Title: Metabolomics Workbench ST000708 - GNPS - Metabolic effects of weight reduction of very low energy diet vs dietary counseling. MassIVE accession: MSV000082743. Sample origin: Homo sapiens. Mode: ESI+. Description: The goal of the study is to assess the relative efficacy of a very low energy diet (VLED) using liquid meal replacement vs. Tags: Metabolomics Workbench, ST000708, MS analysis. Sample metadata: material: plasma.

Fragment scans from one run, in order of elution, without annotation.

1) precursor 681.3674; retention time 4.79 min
215.1422 <2%>
223.0514 <4%>
271.2048 <5%>
279.1135 <6%>
335.1771 <8%>
453.1222 <10%>
509.1843 <35%>
565.2468 <32%>
621.3101 <100%>
681.3731 <7%>

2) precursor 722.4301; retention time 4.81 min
100.1134 <1%>
102.1281 <21%>
279.1122 <1%>
335.1729 <1%>
433.1561 <1%>
453.1281 <1%>
509.1903 <3%>
565.2416 <2%>
621.3084 <47%>
722.4264 <100%>

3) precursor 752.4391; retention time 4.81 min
86.0953 <2%>
115.1361 <1%>
132.1375 <60%>
184.0793 <5%>
227.1967 <1%>
621.3289 <2%>
622.3030 <8%>
752.4500 <100%>

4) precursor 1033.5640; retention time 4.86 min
413.2666 <40%>
643.2912 <75%>
1033.5701 <100%>

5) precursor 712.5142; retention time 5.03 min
88.1111 <5%>
464.7872 <8%>
597.4894 <5%>
652.1458 <3%>
712.5085 <100%>

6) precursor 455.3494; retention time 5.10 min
175.0174 <3%>
239.2434 <2%>
413.2615 <11%>
414.2697 <79%>
455.3471 <100%>

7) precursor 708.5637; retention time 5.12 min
88.1127 <30%>
171.1348 <8%>
184.0718 <3%>
199.1734 <2%>
227.1987 <7%>
283.2597 <12%>
409.2557 <1%>
493.3706 <2%>
519.4063 <2%>
708.5585 <100%>

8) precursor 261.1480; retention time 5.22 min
54.9862 <16%>
98.9756 <100%>
99.9780 <41%>
140.0026 <53%>
141.0157 <17%>
159.0022 <51%>
159.0325 <14%>

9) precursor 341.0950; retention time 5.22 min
229.0406 <3%>
341.0970 <100%>

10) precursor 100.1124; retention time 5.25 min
53.0109 <2%>
53.0423 <6%>
54.0041 <2%>
55.0572 <100%>
58.0673 <8%>
58.9055 <1%>
81.0679 <3%>
83.0871 <77%>
100.1136 <94%>

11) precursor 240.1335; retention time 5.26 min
85.0376 <11%>
85.0430 <15%>
115.0162 <11%>
127.0866 <63%>
149.0181 <4%>
149.0379 <7%>
198.0850 <18%>
198.1088 <5%>
198.1500 <5%>
240.1345 <100%>

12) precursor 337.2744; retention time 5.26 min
216.9493 <21%>
295.1644 <4%>
337.2763 <100%>

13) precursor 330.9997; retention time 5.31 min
91.0582 <17%>
92.0600 <16%>
98.9843 <100%>
149.0227 <17%>
176.9878 <62%>
252.9962 <46%>
254.9938 <23%>
255.0084 <11%>
314.1496 <53%>
330.9996 <99%>

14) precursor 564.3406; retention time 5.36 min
219.1735 <36%>
260.1638 <13%>
260.1922 <1%>
346.1776 <41%>
460.3143 <8%>
547.3210 <2%>
564.3422 <100%>

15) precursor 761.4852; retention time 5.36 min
179.1054 <8%>
219.1740 <100%>
575.5000 <10%>
576.2596 <12%>
576.5056 <65%>
632.3347 <58%>
688.3775 <16%>
688.4092 <34%>
744.4529 <28%>
744.4934 <11%>

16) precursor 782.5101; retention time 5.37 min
184.0704 <4%>
207.9996 <2%>
217.1591 <3%>
219.1750 <10%>
260.1682 <7%>
303.1651 <5%>
346.1782 <9%>
564.3383 <15%>
641.5072 <11%>
782.5181 <100%>

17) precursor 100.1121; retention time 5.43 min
53.0426 <3%>
55.0573 <100%>
58.0685 <7%>
58.0781 <2%>
67.0581 <1%>
81.0618 <1%>
83.0869 <85%>
100.1142 <75%>

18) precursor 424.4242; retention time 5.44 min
59.0632 <45%>
133.0845 <53%>
162.9496 <15%>
177.1061 <16%>
222.0180 <18%>
239.1469 <100%>
364.2578 <69%>
407.3001 <36%>
407.3255 <89%>
407.3837 <40%>

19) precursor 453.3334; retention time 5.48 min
187.0368 <18%>
435.3773 <16%>
435.4238 <3%>
453.3332 <100%>

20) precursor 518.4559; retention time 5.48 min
88.1119 <29%>
100.1122 <8%>
167.0752 <2%>
431.3517 <13%>
518.4610 <100%>

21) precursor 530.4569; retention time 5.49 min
100.1111 <3%>
167.0716 <8%>
207.0990 <4%>
291.2053 <3%>
413.3350 <11%>
431.3543 <100%>
431.3924 <10%>
530.4542 <40%>

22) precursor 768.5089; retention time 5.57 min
162.9551 <1%>
184.0732 <3%>
269.2207 <1%>
310.2727 <4%>
361.2724 <17%>
408.2478 <2%>
583.5125 <2%>
585.4193 <1%>
709.4168 <11%>
768.5056 <100%>

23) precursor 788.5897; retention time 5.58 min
184.0724 <12%>
601.5137 <1%>
602.5148 <2%>
602.5543 <1%>
603.5260 <15%>
730.5380 <100%>
744.9792 <1%>

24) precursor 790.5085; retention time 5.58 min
207.9960 <3%>
601.5176 <100%>
605.5212 <3%>
731.5374 <4%>
732.5278 <11%>
732.5540 <10%>
752.5192 <2%>
773.5380 <7%>
773.5593 <3%>
790.5048 <53%>

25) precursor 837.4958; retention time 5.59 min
146.9820 <1%>
547.4625 <1%>
569.4508 <9%>
651.5081 <1%>
651.5327 <4%>
652.5413 <39%>
652.6020 <1%>
693.4483 <13%>
752.5172 <58%>
837.5037 <100%>

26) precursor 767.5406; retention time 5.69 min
184.0741 <14%>
502.3262 <12%>
595.4642 <10%>
595.4896 <8%>
596.4750 <5%>
719.4485 <11%>
719.4888 <9%>
753.5461 <7%>
756.5518 <100%>
757.5591 <28%>

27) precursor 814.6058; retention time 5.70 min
184.0726 <11%>
625.5195 <1%>
629.5496 <2%>
756.5559 <100%>
814.6061 <17%>

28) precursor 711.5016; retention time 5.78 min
59.0639 <5%>
59.0762 <2%>
528.5218 <8%>
652.5046 <30%>
703.5721 <14%>
711.4994 <100%>

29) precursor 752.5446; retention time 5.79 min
184.0673 <13%>
542.5016 <13%>
595.4660 <12%>
666.4817 <28%>
693.4388 <10%>
719.4594 <16%>
725.5531 <100%>
726.5544 <72%>
727.5424 <10%>
752.5350 <96%>

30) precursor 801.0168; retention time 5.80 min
203.1441 <2%>
219.1739 <100%>
728.4775 <2%>
784.5281 <19%>
784.5639 <3%>

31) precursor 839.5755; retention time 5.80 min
184.0707 <9%>
579.5356 <57%>
652.5369 <14%>
653.5361 <6%>
654.5508 <26%>
654.5925 <7%>
756.5627 <7%>
779.4874 <11%>
781.5554 <100%>
822.5430 <6%>

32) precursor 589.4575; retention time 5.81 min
59.0622 <17%>
201.1165 <3%>
314.2233 <5%>
361.2671 <38%>
572.2751 <7%>
589.4655 <100%>

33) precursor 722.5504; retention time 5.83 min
280.2634 <1%>
462.8034 <2%>
502.4980 <7%>
520.5092 <7%>
656.4331 <1%>
682.4181 <2%>
693.0182 <9%>
693.5248 <3%>
720.2391 <2%>
722.5494 <100%>

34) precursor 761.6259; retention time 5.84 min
184.0727 <34%>
185.0747 <2%>
502.3304 <3%>
614.1897 <1%>
703.5753 <100%>
707.4673 <2%>
744.5475 <5%>
744.5801 <2%>
756.5544 <7%>
757.5453 <2%>

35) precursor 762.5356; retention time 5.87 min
184.0731 <10%>
573.4775 <2%>
577.5183 <100%>
577.5776 <3%>
621.4890 <10%>
704.5865 <5%>
745.5501 <8%>
745.5848 <2%>
757.5626 <5%>
762.5363 <67%>

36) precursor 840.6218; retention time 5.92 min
184.0726 <11%>
627.5349 <1%>
655.5535 <4%>
782.5707 <100%>
840.6193 <28%>

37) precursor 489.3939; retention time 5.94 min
131.0876 <17%>
149.1010 <4%>
163.0729 <5%>
177.0869 <6%>
177.0988 <7%>
191.1374 <3%>
204.9811 <1%>
319.2706 <5%>
429.3683 <36%>
489.3896 <100%>

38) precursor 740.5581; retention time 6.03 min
184.0726 <18%>
263.2360 <1%>
306.2795 <1%>
599.5022 <59%>
740.5483 <100%>

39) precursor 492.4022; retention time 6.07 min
102.1283 <100%>
149.0164 <9%>
251.0432 <33%>
307.1091 <28%>
363.1721 <47%>
419.2307 <23%>
419.2493 <19%>
475.2954 <46%>
475.3260 <12%>
492.4012 <63%>

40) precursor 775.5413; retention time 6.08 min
184.0736 <24%>
185.0767 <2%>
603.5397 <63%>
603.5922 <1%>
616.1681 <1%>
616.1776 <4%>
717.5885 <100%>
717.6241 <11%>
717.6583 <2%>
775.5402 <27%>

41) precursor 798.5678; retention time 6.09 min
149.0227 <17%>
167.0331 <3%>
184.0717 <17%>
195.0044 <3%>
279.1667 <4%>
391.2858 <47%>
408.3076 <3%>
528.2917 <10%>
738.5943 <8%>
740.5597 <100%>

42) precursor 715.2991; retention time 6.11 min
184.0745 <13%>
184.0899 <8%>
574.4860 <100%>
600.5021 <32%>
616.1514 <9%>
616.1751 <58%>
616.1991 <15%>
655.1362 <14%>

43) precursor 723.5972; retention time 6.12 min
361.2691 <4%>
362.2398 <3%>
362.2679 <4%>
362.2873 <3%>
363.2438 <3%>
534.5366 <2%>
540.5236 <8%>
582.4905 <4%>
664.5237 <26%>
723.5944 <100%>

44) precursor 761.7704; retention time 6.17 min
124.9996 <3%>
184.0733 <100%>
185.0762 <48%>
186.0778 <35%>
187.0793 <5%>
759.1523 <8%>

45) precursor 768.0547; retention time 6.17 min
184.0728 <34%>
185.0758 <5%>
186.0757 <1%>
757.1461 <2%>
758.5662 <58%>
759.5724 <100%>
760.5764 <52%>
761.6075 <1%>

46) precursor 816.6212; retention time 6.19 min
184.0732 <13%>
629.5502 <2%>
630.5555 <3%>
631.5577 <14%>
758.5697 <100%>

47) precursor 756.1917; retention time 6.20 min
184.0743 <100%>

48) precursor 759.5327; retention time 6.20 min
86.0982 <4%>
125.0002 <12%>
184.0730 <100%>
184.8576 <6%>
184.9631 <6%>
185.0751 <41%>
496.3387 <4%>
497.3439 <5%>
576.5066 <3%>
757.1536 <20%>

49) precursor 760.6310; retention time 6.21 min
86.0979 <3%>
124.9997 <7%>
184.0731 <100%>
185.0758 <56%>
186.0774 <30%>
497.3427 <2%>
498.3448 <2%>
758.1492 <14%>

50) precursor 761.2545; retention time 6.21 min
124.9995 <3%>
184.0734 <100%>
185.0762 <41%>
186.0778 <29%>
187.0803 <3%>
759.1542 <6%>

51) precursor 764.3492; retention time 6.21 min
327.2881 <1%>
340.2872 <1%>
579.5344 <100%>
623.5021 <20%>

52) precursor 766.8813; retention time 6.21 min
184.0726 <18%>
581.5404 <6%>
625.4967 <1%>
758.5678 <100%>

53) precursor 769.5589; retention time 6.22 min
184.0729 <26%>
185.0752 <2%>
478.3348 <2%>
502.3203 <3%>
575.5007 <4%>
597.4822 <11%>
721.4730 <16%>
722.4939 <2%>
758.5673 <100%>
759.5752 <19%>

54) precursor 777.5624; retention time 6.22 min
443.2588 <9%>
478.3292 <87%>
502.3291 <100%>
575.4996 <39%>
576.5026 <10%>
605.1997 <14%>
649.4206 <33%>
664.2506 <11%>
737.4440 <19%>
758.5516 <10%>

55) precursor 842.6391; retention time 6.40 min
184.0726 <11%>
655.5634 <3%>
656.5681 <4%>
657.5710 <23%>
784.5833 <100%>

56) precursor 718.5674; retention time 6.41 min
184.0728 <21%>
185.0764 <1%>
575.5015 <2%>
576.5090 <4%>
577.5099 <23%>
603.5371 <6%>
716.2827 <1%>
718.5718 <100%>

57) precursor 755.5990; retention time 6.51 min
184.0746 <45%>
480.3629 <14%>
582.5377 <15%>
600.4991 <40%>
600.5234 <16%>
601.5268 <38%>
614.5226 <97%>
696.5137 <27%>
696.5403 <28%>
742.5741 <100%>

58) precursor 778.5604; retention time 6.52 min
184.0729 <2%>
354.2898 <1%>
579.5336 <100%>
593.5535 <4%>
625.5244 <2%>
637.5206 <22%>
742.5778 <4%>
743.5867 <1%>
764.5465 <3%>
778.5587 <57%>

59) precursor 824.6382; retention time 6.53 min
184.0728 <25%>
462.3331 <5%>
639.5787 <11%>
641.4252 <4%>
736.5621 <6%>
764.5309 <4%>
764.5690 <3%>
765.4717 <2%>
766.5693 <100%>
781.5895 <2%>

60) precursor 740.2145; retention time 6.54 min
184.0663 <12%>
184.0748 <21%>
436.2795 <16%>
551.5162 <18%>
599.4945 <100%>
625.4957 <6%>
737.5656 <21%>

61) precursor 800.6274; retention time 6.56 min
184.0728 <14%>
742.5739 <100%>
800.6158 <30%>

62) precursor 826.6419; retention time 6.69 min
184.0721 <10%>
641.5882 <1%>
725.5400 <1%>
768.5889 <100%>
826.6409 <21%>

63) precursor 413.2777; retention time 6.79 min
86.0965 <4%>
162.9474 <2%>
301.1402 <9%>
319.1930 <100%>
320.1976 <62%>
321.2094 <3%>
323.2292 <7%>
324.2202 <3%>
356.1669 <2%>
396.2578 <2%>

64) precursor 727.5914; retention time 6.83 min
337.2748 <98%>
338.2782 <100%>
363.2892 <18%>
364.2935 <27%>
365.2668 <7%>
390.2781 <55%>
391.2809 <55%>
461.2864 <7%>
586.5272 <66%>
709.5369 <8%>

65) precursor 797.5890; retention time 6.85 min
184.0725 <45%>
185.0764 <6%>
608.5640 <9%>
625.5118 <6%>
628.5356 <3%>
655.5499 <3%>
656.5568 <11%>
749.5016 <12%>
786.5987 <100%>
787.5997 <12%>

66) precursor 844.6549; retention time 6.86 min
184.0736 <12%>
786.6013 <100%>
844.6511 <22%>

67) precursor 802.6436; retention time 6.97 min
184.0722 <13%>
387.2906 <1%>
603.5344 <12%>
661.5607 <1%>
744.5851 <100%>

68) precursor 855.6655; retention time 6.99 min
341.3037 <5%>
341.3130 <2%>
627.5331 <100%>
627.5821 <3%>
766.0947 <2%>
768.5521 <95%>
796.6116 <2%>
797.6214 <14%>
822.4769 <2%>
855.6574 <64%>

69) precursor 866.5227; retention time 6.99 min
343.1941 <5%>
459.2168 <2%>
479.1847 <4%>
520.2679 <1%>
627.5233 <1%>
763.4522 <42%>
806.4988 <100%>
866.5177 <18%>

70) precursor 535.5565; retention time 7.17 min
252.2684 <9%>
253.2713 <8%>
264.2690 <91%>
265.2724 <100%>
270.2797 <2%>
271.2808 <2%>
282.2787 <14%>
283.2824 <16%>
505.5166 <8%>
517.5148 <27%>

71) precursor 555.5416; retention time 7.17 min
253.2741 <4%>
264.2666 <12%>
265.2724 <27%>
266.2778 <21%>
267.2780 <9%>
284.2838 <4%>
519.5239 <7%>
535.5300 <7%>
537.5350 <100%>
555.5419 <20%>

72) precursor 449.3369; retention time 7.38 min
59.0630 <61%>
86.0978 <1%>
449.3317 <100%>

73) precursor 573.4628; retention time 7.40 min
59.0630 <19%>
356.2755 <1%>
525.5284 <2%>
573.4714 <100%>

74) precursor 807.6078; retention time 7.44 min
360.1850 <7%>
414.3130 <3%>
624.5040 <3%>
624.5700 <8%>
666.5910 <5%>
748.5081 <2%>
748.5389 <2%>
749.6199 <5%>
772.6160 <5%>
807.6003 <100%>

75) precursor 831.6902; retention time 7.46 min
184.0730 <15%>
744.5495 <1%>
744.5974 <2%>
771.6053 <1%>
772.6230 <3%>
773.6234 <26%>
788.5441 <1%>
793.5002 <1%>
793.5366 <2%>
831.6870 <100%>

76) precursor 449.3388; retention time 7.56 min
59.0627 <60%>
362.2288 <1%>
419.2917 <3%>
419.3220 <2%>
449.3372 <100%>

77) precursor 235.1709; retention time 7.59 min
57.0716 <7%>
77.0443 <1%>
86.0987 <5%>
98.9735 <1%>
174.0795 <1%>
179.1109 <22%>
218.1147 <3%>
219.1405 <1%>
235.1677 <100%>

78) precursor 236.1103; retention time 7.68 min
158.0093 <3%>
159.0640 <100%>
179.1040 <5%>
219.1006 <9%>
236.1066 <27%>

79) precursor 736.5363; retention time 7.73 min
74.0993 <8%>
439.3401 <3%>
491.3723 <7%>
547.4727 <4%>
575.4901 <12%>
611.2359 <6%>
642.5088 <6%>
671.3461 <6%>
701.5789 <8%>
736.5370 <100%>

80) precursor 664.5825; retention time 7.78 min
439.1908 <12%>
490.4031 <8%>
495.2665 <9%>
496.2698 <28%>
552.3339 <33%>
608.3716 <14%>
608.4001 <33%>
629.5306 <31%>
647.5562 <14%>
664.5765 <100%>

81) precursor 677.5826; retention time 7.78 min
59.0625 <19%>
509.2523 <1%>
579.5311 <21%>
600.4927 <2%>
616.1699 <1%>
617.1609 <10%>
617.1862 <22%>
677.5833 <100%>

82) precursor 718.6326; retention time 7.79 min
100.1124 <27%>
184.0747 <6%>
313.2781 <4%>
341.3032 <5%>
392.2983 <4%>
406.3037 <2%>
464.3102 <2%>
603.5298 <30%>
658.4959 <4%>
718.6309 <100%>

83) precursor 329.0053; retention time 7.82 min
80.9742 <5%>
88.1093 <1%>
98.9843 <100%>
174.9924 <35%>
176.9879 <14%>
251.0047 <14%>
252.9967 <41%>
253.0231 <2%>
270.1589 <3%>
329.0052 <96%>

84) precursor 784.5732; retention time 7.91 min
184.0718 <13%>
264.2673 <21%>
392.3120 <3%>
586.5851 <8%>
586.6088 <5%>
604.5997 <40%>
622.6178 <4%>
643.5945 <11%>
725.5223 <4%>
766.6544 <100%>

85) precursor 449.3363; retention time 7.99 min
59.0631 <46%>
150.0308 <1%>
350.3441 <1%>
366.1823 <1%>
449.3376 <100%>

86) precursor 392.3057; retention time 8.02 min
71.0864 <3%>
113.1310 <2%>
121.0299 <2%>
149.0229 <100%>
150.0257 <49%>
167.0335 <12%>
168.0364 <6%>
262.1526 <3%>
279.1567 <3%>
280.1612 <6%>

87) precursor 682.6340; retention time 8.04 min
88.1131 <72%>
496.2584 <11%>
552.3407 <17%>
553.3231 <23%>
600.5039 <30%>
609.3847 <18%>
646.6074 <13%>
665.4398 <29%>
665.4581 <26%>
682.6287 <100%>

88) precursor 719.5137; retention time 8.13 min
262.2538 <8%>
319.1913 <37%>
321.2120 <37%>
375.2206 <17%>
584.5775 <6%>
602.5869 <29%>
602.6202 <7%>
604.5404 <9%>
628.6142 <5%>
659.4875 <100%>

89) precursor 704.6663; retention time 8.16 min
59.0638 <16%>
262.2632 <3%>
563.5473 <3%>
628.5833 <5%>
628.6158 <4%>
704.6683 <100%>

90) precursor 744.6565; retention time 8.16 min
100.1135 <15%>
184.0706 <35%>
428.3131 <14%>
470.3448 <12%>
524.4744 <9%>
603.5295 <100%>
603.5579 <68%>
629.5266 <24%>
629.5528 <33%>
643.5173 <24%>

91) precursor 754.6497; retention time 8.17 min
363.2959 <25%>
392.2865 <25%>
481.4186 <32%>
495.3918 <16%>
577.5256 <34%>
613.5555 <61%>
669.5488 <28%>
719.6141 <100%>
737.6406 <40%>
754.6597 <70%>

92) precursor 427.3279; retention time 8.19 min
104.1074 <2%>
121.1064 <1%>
139.1087 <5%>
162.9466 <10%>
185.1128 <15%>
264.2651 <10%>
344.9704 <8%>
418.2934 <2%>
418.3181 <27%>
427.3262 <100%>

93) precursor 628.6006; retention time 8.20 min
262.2552 <19%>
264.2668 <26%>
328.2932 <10%>
341.3010 <6%>
411.3586 <13%>
439.3807 <23%>
593.5384 <45%>
610.5775 <8%>
611.5579 <8%>
628.5941 <100%>

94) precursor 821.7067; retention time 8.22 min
184.0734 <1%>
524.4426 <2%>
638.6392 <8%>
744.6501 <3%>
762.6228 <25%>
762.6606 <10%>
821.7131 <100%>

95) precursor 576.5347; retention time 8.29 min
102.1297 <8%>
133.0831 <4%>
177.1111 <7%>
233.1929 <14%>
277.2074 <11%>
447.2658 <14%>
515.3469 <5%>
559.3802 <66%>
559.4947 <16%>
576.5425 <100%>

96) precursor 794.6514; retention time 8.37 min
264.2670 <4%>
497.3827 <11%>
503.4142 <2%>
521.3829 <21%>
523.3955 <2%>
575.5020 <15%>
577.5182 <2%>
614.6208 <2%>
745.6020 <3%>
794.6594 <100%>

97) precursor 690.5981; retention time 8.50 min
297.2525 <8%>
341.3103 <23%>
389.3028 <21%>
575.5093 <31%>
575.5345 <8%>
655.5659 <10%>
655.5828 <23%>
672.6402 <9%>
673.5947 <43%>
690.6080 <100%>

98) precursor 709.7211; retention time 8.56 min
88.1118 <8%>
411.3555 <3%>
563.4513 <13%>
604.6058 <2%>
605.8472 <4%>
619.5025 <100%>
627.5269 <17%>
627.5559 <4%>
650.1522 <12%>
656.5609 <2%>

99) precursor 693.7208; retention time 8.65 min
88.1140 <32%>
337.2745 <16%>
338.2686 <9%>
395.3499 <14%>
396.3540 <24%>
578.5160 <19%>
633.5173 <8%>
658.5858 <100%>
676.5896 <35%>
693.7214 <82%>

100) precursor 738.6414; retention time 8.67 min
88.1133 <11%>
102.1265 <5%>
433.2773 <4%>
563.4448 <7%>
580.5421 <9%>
617.5256 <4%>
619.5035 <100%>
619.6248 <5%>
685.5663 <3%>
703.5814 <22%>

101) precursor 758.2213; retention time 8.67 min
147.0645 <2%>
184.0722 <3%>
221.0845 <3%>
281.0509 <15%>
341.0173 <7%>
355.0708 <5%>
415.0359 <4%>
429.0880 <8%>
503.1069 <10%>
758.2198 <100%>

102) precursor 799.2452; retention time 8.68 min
59.0628 <9%>
149.0178 <3%>
149.0284 <2%>
150.0320 <2%>
391.2817 <9%>
392.2838 <9%>
525.4052 <5%>
526.3873 <3%>
739.4235 <4%>
799.2532 <100%>

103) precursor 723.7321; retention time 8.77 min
59.0636 <31%>
88.1130 <88%>
495.2499 <35%>
607.3928 <92%>
608.5610 <43%>
608.6159 <42%>
618.6089 <75%>
663.4606 <100%>
663.4844 <70%>
706.5068 <75%>

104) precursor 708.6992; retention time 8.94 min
59.0624 <13%>
409.3302 <71%>
411.3464 <32%>
435.3463 <44%>
437.3624 <7%>
491.4098 <8%>
521.4528 <8%>
575.5026 <52%>
603.5328 <41%>
708.6945 <100%>

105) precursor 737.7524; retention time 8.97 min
88.1123 <24%>
179.0012 <3%>
264.2708 <4%>
432.2806 <4%>
579.5261 <5%>
632.6271 <11%>
650.6426 <5%>
684.5538 <3%>
702.5728 <14%>
737.7493 <100%>

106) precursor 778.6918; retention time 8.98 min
88.1131 <6%>
221.0462 <23%>
237.0393 <4%>
461.2926 <11%>
473.3293 <34%>
575.5137 <5%>
725.6135 <13%>
743.6185 <100%>
760.6724 <5%>
761.6245 <12%>

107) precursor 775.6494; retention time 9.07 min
184.0739 <5%>
445.1988 <5%>
445.2130 <11%>
614.1677 <6%>
690.6304 <7%>
715.4299 <8%>
715.4580 <52%>
715.5299 <5%>
716.4487 <5%>
775.6566 <100%>

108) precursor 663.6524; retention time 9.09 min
439.2074 <11%>
495.2684 <21%>
551.3277 <21%>
562.4047 <11%>
576.4119 <8%>
607.3737 <6%>
607.3972 <25%>
628.6215 <100%>
646.6276 <5%>
663.6572 <14%>

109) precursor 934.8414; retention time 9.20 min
88.1120 <56%>
491.3793 <36%>
605.5433 <100%>
617.5107 <84%>
775.6597 <43%>
827.6561 <55%>
881.7422 <37%>
899.7358 <54%>
899.7784 <92%>
917.7422 <54%>

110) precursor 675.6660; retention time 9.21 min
360.3524 <69%>
640.6286 <100%>
658.6403 <4%>
675.6668 <24%>

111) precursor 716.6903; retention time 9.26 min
59.0627 <18%>
578.5050 <2%>
601.5349 <3%>
680.6208 <8%>
681.6113 <1%>
699.4976 <1%>
699.5778 <1%>
714.3222 <1%>
714.4082 <1%>
716.6935 <100%>

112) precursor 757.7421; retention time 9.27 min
83.0866 <2%>
100.1123 <27%>
337.2417 <8%>
338.2453 <6%>
398.2964 <2%>
696.6010 <1%>
697.5911 <18%>
755.2099 <1%>
755.3367 <1%>
757.7448 <100%>

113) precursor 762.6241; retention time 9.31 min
463.3773 <30%>
465.3921 <100%>
491.4088 <68%>
517.4238 <16%>
519.4398 <58%>
545.4531 <62%>
547.4705 <32%>
573.4869 <45%>
601.5203 <15%>
680.6177 <64%>

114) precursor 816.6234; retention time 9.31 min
337.2369 <8%>
397.2980 <1%>
416.3123 <5%>
425.3892 <2%>
696.5873 <20%>
754.5448 <1%>
756.6082 <100%>
757.6171 <4%>
816.6179 <3%>

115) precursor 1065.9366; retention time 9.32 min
149.0227 <12%>
391.2872 <100%>
408.3082 <8%>
638.6015 <11%>
640.6246 <59%>
640.6564 <18%>
658.6345 <11%>
675.6600 <43%>
675.6973 <12%>
696.5809 <7%>

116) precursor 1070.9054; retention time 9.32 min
413.2640 <81%>
413.3062 <1%>
414.2690 <4%>
680.6198 <85%>
786.5947 <4%>
1070.8950 <100%>

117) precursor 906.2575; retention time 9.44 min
207.0330 <1%>
221.0831 <3%>
267.0011 <1%>
281.0499 <3%>
295.1005 <2%>
341.0158 <5%>
355.0690 <11%>
429.0888 <17%>
889.2507 <1%>
906.2579 <100%>

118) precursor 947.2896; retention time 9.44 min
59.0641 <5%>
783.4556 <1%>
947.2834 <100%>
